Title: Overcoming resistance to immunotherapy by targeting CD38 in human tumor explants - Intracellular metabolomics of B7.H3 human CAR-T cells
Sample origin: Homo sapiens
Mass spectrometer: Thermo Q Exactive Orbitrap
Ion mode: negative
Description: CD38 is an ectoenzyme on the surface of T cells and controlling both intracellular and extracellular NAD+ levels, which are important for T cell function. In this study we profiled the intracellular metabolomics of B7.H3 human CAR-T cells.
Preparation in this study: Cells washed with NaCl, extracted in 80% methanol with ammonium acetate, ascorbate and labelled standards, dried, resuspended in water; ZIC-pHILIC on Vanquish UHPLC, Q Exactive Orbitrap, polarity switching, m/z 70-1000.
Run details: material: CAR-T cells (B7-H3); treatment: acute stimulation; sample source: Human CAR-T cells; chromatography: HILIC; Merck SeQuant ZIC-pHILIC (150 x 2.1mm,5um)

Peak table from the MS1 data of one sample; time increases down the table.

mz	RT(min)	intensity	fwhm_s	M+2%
223.036	2.86	2.0e5	29	-
84.009	2.88	8.6e5	23	-
105.019	2.88	5.6e5	12	-
94.977	2.88	1.5e5	56	-
101.061	2.90	1.3e6	20	-
193.061	2.90	1.0e6	20	-
153.067	2.92	1.0e6	33	-
188.986	2.92	3.2e5	9	-
192.054	2.92	1.5e5	19	-
98.025	2.94	7.4e5	13	-
247.045	2.94	2.9e5	13	-
116.035	2.96	1.3e6	10	-
87.009	2.96	1.2e6	9	-
72.009	2.96	2.7e5	9	-
223.072	2.96	2.5e5	20	-
241.035	2.96	2.0e5	17	-
125.900	2.96	1.5e5	9	-
232.924	2.98	9.3e5	5	-
172.025	2.98	3.4e5	16	-
292.891	2.98	3.1e5	8	-
155.046	2.98	2.9e5	19	-
225.040	2.98	2.5e5	33	-
310.901	2.98	2.4e5	12	-
199.072	2.98	2.2e5	26	-
238.035	2.98	2.0e5	14	-
209.009	2.98	1.7e5	17	-
300.146	3.00	1.7e5	17	-
191.046	3.02	7.7e5	31	-
197.009	3.02	2.4e5	12	-
234.088	3.02	2.0e5	56	-
136.040	3.02	1.6e5	31	-
297.025	3.04	2.1e5	15	-
195.030	3.04	1.9e5	17	-
164.035	3.04	1.8e5	34	-
178.051	3.06	9.3e5	19	11
364.078	3.06	2.5e5	21	-
211.024	3.06	2.1e5	15	-
186.040	3.08	2.6e5	19	-
195.041	3.12	1.3e6	17	-
205.035	3.12	4.2e5	24	-
